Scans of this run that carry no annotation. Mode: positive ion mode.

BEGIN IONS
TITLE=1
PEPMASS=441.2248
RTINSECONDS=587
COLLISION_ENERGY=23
441.2244 999
122.1272 9
84.8721 8
426.2045 7
END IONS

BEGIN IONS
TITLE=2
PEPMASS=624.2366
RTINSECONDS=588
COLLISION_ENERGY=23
202.0657 999
295.1024 698
475.4976 696
573.6360 671
179.0804 658
239.0953 609
459.5360 596
END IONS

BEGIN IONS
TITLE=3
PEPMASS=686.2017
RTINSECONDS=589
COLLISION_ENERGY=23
431.0870 999
429.0882 584
430.0888 382
357.0673 363
355.0696 351
686.2044 291
359.0289 269
361.0260 261
356.0693 190
239.0951 152
END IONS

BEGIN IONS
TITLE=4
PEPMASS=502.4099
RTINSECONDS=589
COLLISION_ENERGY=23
299.0613 999
415.0366 708
149.0446 369
173.7863 257
END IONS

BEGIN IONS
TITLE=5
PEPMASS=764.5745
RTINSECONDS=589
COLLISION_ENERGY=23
102.1277 999
663.4530 182
607.3915 144
85.1014 43
END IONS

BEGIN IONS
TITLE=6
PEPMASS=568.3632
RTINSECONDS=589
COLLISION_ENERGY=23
483.2705 999
501.5212 975
79.0448 900
415.2880 794
145.9171 780
286.1260 731
129.8832 705
102.9171 693
END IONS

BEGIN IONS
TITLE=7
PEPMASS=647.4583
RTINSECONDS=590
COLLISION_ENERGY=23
647.4583 999
488.0932 33
113.9391 30
255.0798 29
367.7549 29
83.0483 28
505.9532 28
143.1701 28
76.0154 27
166.9190 26
END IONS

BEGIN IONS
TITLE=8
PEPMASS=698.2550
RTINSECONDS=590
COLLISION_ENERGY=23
509.4564 999
481.4250 721
453.3938 559
537.4882 424
425.3629 397
397.3311 233
102.1275 189
221.0840 65
239.0946 54
369.1204 50
END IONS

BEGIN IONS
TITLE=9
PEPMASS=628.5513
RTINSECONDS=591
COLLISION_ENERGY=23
436.8708 999
220.2490 877
120.0531 849
320.9258 840
82.9904 819
END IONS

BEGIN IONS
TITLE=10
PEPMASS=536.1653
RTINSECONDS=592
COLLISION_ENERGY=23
299.0620 999
415.0364 496
503.1051 295
115.9502 241
281.0522 230
149.8896 225
92.0831 215
365.3147 212
219.1825 206
267.8924 204
END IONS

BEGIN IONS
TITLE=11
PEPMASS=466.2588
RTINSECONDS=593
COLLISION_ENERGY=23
387.1337 999
327.3002 966
296.7813 965
436.8814 921
98.0085 849
END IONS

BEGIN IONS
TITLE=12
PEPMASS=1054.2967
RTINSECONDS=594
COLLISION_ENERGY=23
355.0698 999
299.0623 573
429.0902 460
239.0955 369
221.0845 289
359.0285 237
281.0517 218
415.0359 213
202.0888 170
503.1060 152
END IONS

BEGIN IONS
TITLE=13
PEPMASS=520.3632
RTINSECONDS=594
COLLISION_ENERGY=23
283.0664 999
432.7185 875
60.9667 866
66.0256 822
69.0899 767
END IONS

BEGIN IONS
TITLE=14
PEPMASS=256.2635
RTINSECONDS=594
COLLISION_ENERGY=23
256.2633 999
256.1863 7
END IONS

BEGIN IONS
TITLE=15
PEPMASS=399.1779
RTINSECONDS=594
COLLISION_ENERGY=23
399.1776 999
134.1174 15
116.1068 13
381.3556 12
380.3529 9
END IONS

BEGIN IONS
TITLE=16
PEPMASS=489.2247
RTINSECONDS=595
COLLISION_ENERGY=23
489.2252 999
433.2498 23
202.0658 20
137.1675 15
278.8630 13
88.8639 12
END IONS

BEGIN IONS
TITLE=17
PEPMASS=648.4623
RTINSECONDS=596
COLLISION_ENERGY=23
648.4615 999
442.2940 7
END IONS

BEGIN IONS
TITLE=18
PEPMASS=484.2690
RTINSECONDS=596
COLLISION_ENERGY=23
484.2742 999
399.1781 145
202.0656 135
467.3561 134
89.0595 118
300.1990 86
229.2164 83
133.0860 79
275.8441 72
161.0124 66
END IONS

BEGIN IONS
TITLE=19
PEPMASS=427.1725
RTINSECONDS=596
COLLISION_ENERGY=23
427.1727 999
311.8505 31
99.0181 30
361.7076 29
93.0601 29
52.0100 29
188.9948 27
END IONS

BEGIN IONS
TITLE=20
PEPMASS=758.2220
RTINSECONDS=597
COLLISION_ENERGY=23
299.0617 999
429.0889 743
503.1071 562
355.0701 445
415.0373 425
359.0286 340
281.0507 269
239.0946 236
225.0431 163
221.0846 150
END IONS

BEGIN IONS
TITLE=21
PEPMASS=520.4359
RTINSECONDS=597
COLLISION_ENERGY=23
181.0662 999
271.7425 878
116.0279 813
60.0042 812
393.4302 806
END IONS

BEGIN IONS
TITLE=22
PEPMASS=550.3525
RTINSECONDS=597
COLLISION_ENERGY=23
311.9367 999
546.3790 901
276.8892 832
410.2996 821
152.1135 790
114.9209 782
75.0612 764
END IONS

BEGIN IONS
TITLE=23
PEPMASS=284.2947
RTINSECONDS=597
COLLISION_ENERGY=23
284.2946 999
END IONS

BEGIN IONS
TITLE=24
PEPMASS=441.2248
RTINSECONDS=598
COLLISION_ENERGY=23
441.2246 999
363.8540 9
275.1317 8
54.0190 8
186.1470 8
140.0822 7
191.0630 7
END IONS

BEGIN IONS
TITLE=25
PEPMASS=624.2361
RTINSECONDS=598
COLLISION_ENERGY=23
295.1039 999
442.9132 894
459.1466 876
231.1872 843
323.2234 841
451.0496 824
506.0201 818
211.8056 805
299.1810 770
332.8526 723
END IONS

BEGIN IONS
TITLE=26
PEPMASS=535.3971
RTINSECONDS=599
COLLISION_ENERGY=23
535.3963 999
299.0614 31
415.0369 19
190.9767 18
281.0513 16
475.3046 16
477.2459 16
105.9697 15
119.8891 14
86.0930 14
END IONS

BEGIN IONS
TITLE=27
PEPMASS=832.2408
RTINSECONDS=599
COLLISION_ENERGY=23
355.0695 999
299.0616 350
415.0369 188
239.0947 114
281.0504 111
429.0901 108
530.8585 94
309.0947 89
331.3556 84
171.8748 83
END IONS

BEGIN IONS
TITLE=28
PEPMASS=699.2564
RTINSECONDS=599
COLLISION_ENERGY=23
509.4558 999
537.4866 826
102.1276 804
397.3318 540
601.5173 416
481.4249 279
425.3618 274
453.3933 257
579.5330 241
510.4591 236
END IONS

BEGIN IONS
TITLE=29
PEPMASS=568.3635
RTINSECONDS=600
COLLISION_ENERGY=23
397.7025 999
111.0369 931
101.1346 930
119.0251 907
244.0723 888
169.8108 882
543.1372 873
82.9984 830
END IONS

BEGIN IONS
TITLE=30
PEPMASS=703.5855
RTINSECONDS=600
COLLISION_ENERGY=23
703.5842 999
202.0658 32
224.1794 24
106.9689 20
219.0219 19
END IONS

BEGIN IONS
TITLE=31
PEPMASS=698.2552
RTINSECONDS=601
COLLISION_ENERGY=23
509.4558 999
537.4883 764
397.3317 658
102.1275 631
481.4245 550
295.1036 525
221.0844 361
369.1225 306
425.3619 303
239.0955 284
END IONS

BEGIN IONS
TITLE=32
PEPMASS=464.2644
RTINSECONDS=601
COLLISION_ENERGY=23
295.7432 999
173.1543 986
63.9505 970
122.9877 963
373.2872 882
END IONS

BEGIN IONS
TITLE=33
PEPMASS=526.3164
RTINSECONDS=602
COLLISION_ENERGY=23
327.2011 999
441.2258 849
216.1956 434
114.1474 411
89.9327 402
154.8695 402
113.8501 387
235.7540 376
END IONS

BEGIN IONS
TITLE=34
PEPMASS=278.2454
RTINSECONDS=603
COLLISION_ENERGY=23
278.2456 999
225.9475 164
62.0020 151
END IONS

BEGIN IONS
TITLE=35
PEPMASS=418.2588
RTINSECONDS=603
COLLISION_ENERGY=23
153.1865 999
192.2467 993
75.9241 992
133.1505 979
87.0874 907
177.9090 866
END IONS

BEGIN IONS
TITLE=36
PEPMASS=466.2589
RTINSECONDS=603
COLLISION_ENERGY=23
100.1139 999
83.9734 856
318.2401 841
426.0670 779
384.2417 776
400.1872 771
184.7878 763
END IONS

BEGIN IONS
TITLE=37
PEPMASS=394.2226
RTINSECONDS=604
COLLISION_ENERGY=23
75.3448 999
234.5656 907
156.4344 897
136.6625 872
244.3014 850
72.6940 825
174.1832 783
82.3979 778
50.6919 762
87.7939 707
END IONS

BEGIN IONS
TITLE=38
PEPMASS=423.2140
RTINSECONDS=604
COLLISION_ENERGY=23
423.2140 999
273.7024 18
89.0596 17
63.0883 17
415.5089 15
358.0314 15
104.9486 14
267.9877 14
97.9869 14
END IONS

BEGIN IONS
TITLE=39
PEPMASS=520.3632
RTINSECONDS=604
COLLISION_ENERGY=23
299.0625 999
362.3623 781
425.1359 703
152.8860 695
145.8249 690
END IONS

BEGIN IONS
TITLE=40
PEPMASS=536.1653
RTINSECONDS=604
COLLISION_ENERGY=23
299.0617 999
415.0366 668
281.0502 407
376.4250 333
302.1356 314
397.8663 294
275.7860 277
82.0815 273
END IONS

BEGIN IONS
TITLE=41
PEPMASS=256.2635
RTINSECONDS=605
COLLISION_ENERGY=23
256.2631 999
256.1859 8
END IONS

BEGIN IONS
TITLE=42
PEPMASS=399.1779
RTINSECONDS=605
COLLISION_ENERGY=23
399.1776 999
134.1174 19
116.1069 15
380.3538 6
377.9633 5
END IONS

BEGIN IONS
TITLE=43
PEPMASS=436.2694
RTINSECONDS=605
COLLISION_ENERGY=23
66.2229 999
66.6883 973
90.6974 948
238.1519 903
60.3448 880
58.7637 868
126.4952 866
74.1604 828
177.9162 823
72.5793 806
END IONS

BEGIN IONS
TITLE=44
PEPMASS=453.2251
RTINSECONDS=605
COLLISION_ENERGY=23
453.2246 999
81.0697 86
385.1768 75
95.0853 73
155.1430 71
202.2553 62
183.1749 61
127.1115 60
429.9726 60
395.2178 59
END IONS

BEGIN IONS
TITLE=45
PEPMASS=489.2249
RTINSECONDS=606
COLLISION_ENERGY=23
489.2253 999
433.2517 25
377.1879 22
233.1398 15
418.9983 15
391.3119 14
312.7238 14
426.8880 14
98.9707 12
END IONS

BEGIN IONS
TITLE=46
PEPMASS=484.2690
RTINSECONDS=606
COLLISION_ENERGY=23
484.2747 999
467.3574 210
399.1786 165
133.0860 163
114.0376 75
170.1362 74
183.9672 66
END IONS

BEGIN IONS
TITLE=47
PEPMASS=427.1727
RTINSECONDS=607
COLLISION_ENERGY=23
427.1723 999
66.8856 31
218.2564 31
155.1417 29
END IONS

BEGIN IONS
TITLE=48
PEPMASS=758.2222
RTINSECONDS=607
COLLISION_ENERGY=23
299.0618 999
503.1070 533
429.0886 520
415.0370 408
355.0699 387
359.0286 379
281.0506 310
239.0950 233
758.2221 112
167.0558 109
END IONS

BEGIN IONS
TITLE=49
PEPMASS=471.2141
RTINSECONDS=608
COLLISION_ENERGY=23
471.2139 999
237.1341 62
167.1761 47
275.7713 43
76.0056 43
198.8936 40
460.3867 38
END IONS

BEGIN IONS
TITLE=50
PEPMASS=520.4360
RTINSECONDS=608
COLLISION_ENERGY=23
346.7762 999
247.8119 847
246.1781 815
195.0062 799
89.8969 758
END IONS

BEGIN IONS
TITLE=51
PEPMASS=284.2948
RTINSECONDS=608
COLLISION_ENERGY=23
284.2946 999
END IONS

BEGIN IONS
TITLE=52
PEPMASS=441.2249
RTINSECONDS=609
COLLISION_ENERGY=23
441.2243 999
279.2439 8
143.8555 7
END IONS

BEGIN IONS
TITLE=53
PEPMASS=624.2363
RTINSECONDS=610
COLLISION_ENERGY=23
154.8580 999
90.0699 919
239.0946 916
82.9636 823
227.8262 805
70.9029 799
477.1462 742
189.7838 733
END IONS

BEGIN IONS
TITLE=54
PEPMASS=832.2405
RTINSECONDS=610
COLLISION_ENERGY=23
355.0699 999
299.0624 285
281.0509 238
239.0952 212
429.0886 162
415.0364 152
359.0303 124
221.0846 102
424.3534 94
709.0882 85
END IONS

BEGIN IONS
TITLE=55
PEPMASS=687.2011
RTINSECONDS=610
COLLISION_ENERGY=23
432.0883 999
431.0881 799
430.0908 519
338.3419 505
356.0701 446
358.0677 406
202.0656 283
355.0696 231
357.0687 222
361.0255 217
END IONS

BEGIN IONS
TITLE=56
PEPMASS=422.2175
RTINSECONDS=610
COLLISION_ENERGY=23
202.0889 999
237.8368 551
171.1229 549
83.9882 531
76.9611 501
END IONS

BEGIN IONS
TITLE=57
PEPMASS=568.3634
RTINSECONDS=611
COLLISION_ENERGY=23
67.9390 999
474.3820 999
396.6706 983
375.0592 894
269.0023 876
237.9163 867
209.1164 847
474.7221 847
216.0257 806
219.8653 785
END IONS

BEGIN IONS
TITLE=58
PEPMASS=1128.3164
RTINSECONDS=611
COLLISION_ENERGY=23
355.0702 999
429.0874 569
299.0617 511
359.0293 354
239.0954 332
221.0847 278
281.0519 224
415.0378 197
202.0888 160
295.1031 148
END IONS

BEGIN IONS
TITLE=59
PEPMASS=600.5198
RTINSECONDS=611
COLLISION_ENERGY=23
202.0890 999
244.8316 637
514.8683 595
137.0603 559
END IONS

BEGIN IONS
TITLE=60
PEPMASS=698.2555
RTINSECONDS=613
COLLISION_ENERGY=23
509.4549 999
102.1278 772
537.4872 517
397.3315 448
481.4243 447
295.1029 357
425.3638 320
221.0842 310
369.1214 244
239.0939 205
END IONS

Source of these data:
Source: Homo sapiens
Acquired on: Thermo Orbitrap Exploris 240
Study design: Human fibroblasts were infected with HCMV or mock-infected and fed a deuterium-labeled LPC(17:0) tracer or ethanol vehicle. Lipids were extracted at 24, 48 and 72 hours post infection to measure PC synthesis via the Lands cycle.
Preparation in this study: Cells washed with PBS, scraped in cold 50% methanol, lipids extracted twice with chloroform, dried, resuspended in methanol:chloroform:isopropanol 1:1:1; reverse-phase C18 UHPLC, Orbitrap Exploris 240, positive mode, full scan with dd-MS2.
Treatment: HCMV infection (TB40/E-GFP)
Strain: HFF-hTERT fibroblasts
Time: 48 hours post infection
Material: cultured fibroblast cells
Data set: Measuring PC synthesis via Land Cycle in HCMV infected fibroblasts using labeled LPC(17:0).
